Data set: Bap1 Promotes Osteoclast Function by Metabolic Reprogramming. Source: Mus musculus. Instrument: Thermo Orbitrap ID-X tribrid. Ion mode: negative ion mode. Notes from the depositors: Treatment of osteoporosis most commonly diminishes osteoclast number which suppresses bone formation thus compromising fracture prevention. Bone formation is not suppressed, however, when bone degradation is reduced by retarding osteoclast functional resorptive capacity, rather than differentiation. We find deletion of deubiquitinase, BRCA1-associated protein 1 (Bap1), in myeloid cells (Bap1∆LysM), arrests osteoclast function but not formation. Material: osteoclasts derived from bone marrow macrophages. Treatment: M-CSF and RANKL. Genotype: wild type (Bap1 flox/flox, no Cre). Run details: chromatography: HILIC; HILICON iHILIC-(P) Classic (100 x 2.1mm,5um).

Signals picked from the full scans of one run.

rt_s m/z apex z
297 77.025 1.1e4 -
297 279.233 1.1e4 1
297 90.010 1.0e4 -
297 308.118 9.2e3 -
297 68.580 8.9e3 -
297 487.288 8.8e3 -
297 109.041 8.8e3 -
297 334.095 8.4e3 -
297 171.103 6.8e3 -
297 308.082 6.3e3 -
297 586.359 6.0e3 -
297 168.078 6.0e3 -
297 639.185 5.7e3 -
297 239.140 5.2e3 -
297 69.009 5.2e3 -
297 215.012 4.6e3 -
297 146.025 4.6e3 -
297 107.025 4.3e3 -
297 173.045 4.1e3 -
297 238.109 4.0e3 -
297 389.219 3.7e3 -
297 139.051 3.6e3 -
297 383.242 3.5e3 -
297 133.041 3.5e3 -
297 213.186 3.2e3 -
297 711.304 2.8e3 -
299 309.097 2.4e4 -
299 114.936 2.3e4 -
299 68.579 1.4e4 -
299 115.051 1.1e4 -
299 77.025 8.6e3 -
299 625.192 7.8e3 -
299 144.975 6.8e3 -
299 77.015 6.1e3 -
299 519.187 6.1e3 -
299 141.020 6.1e3 -
299 110.025 5.8e3 -
299 125.036 5.3e3 -
299 74.991 5.2e3 -
299 68.578 5.1e3 -
299 143.071 4.7e3 -
299 205.160 4.2e3 -
299 254.040 3.8e3 -
299 248.973 3.4e3 -
299 68.691 3.0e3 -
299 237.092 2.7e3 -
299 499.299 2.7e3 -
299 116.959 1.7e3 -
301 308.088 3.9e4 -
301 285.643 3.8e4 2
301 131.035 2.9e4 -
301 330.080 2.0e4 -
301 173.497 1.5e4 -
301 125.899 1.3e4 -
301 420.509 1.1e4 3
301 116.934 1.1e4 -
301 93.001 1.0e4 -
301 97.041 8.7e3 -
301 218.078 7.4e3 -
301 269.213 7.2e3 -
301 371.094 6.3e3 -
301 156.067 5.7e3 -
301 326.065 5.7e3 -
301 135.945 5.7e3 -
301 194.046 5.2e3 -
301 175.061 4.6e3 -
301 506.274 4.1e3 -
301 299.202 3.9e3 -
301 84.009 3.8e3 -
301 374.114 3.0e3 -
301 108.045 2.9e3 -
301 110.036 2.9e3 -
301 166.051 2.8e3 -
301 257.240 2.8e3 -
301 186.114 2.7e3 -
301 271.228 2.6e3 -
301 397.221 2.6e3 -
301 401.216 2.5e3 -
301 132.020 2.3e3 -
301 202.083 2.1e3 -
301 156.057 1.9e3 -
301 105.046 1.8e3 -
301 440.251 1.7e3 -
303 123.902 4.1e4 -
303 357.225 1.4e4 -
303 147.030 1.4e4 -
303 91.040 8.8e3 -
303 572.291 8.6e3 1
303 159.066 8.1e3 -
303 103.040 8.0e3 -
303 154.947 7.9e3 -
303 127.897 6.7e3 -
303 136.040 5.6e3 -
303 541.299 4.8e3 -
303 373.173 4.1e3 -
303 99.045 4.1e3 -
303 164.035 3.8e3 -
303 136.077 3.5e3 -
303 407.230 3.5e3 -
303 140.035 3.2e3 -
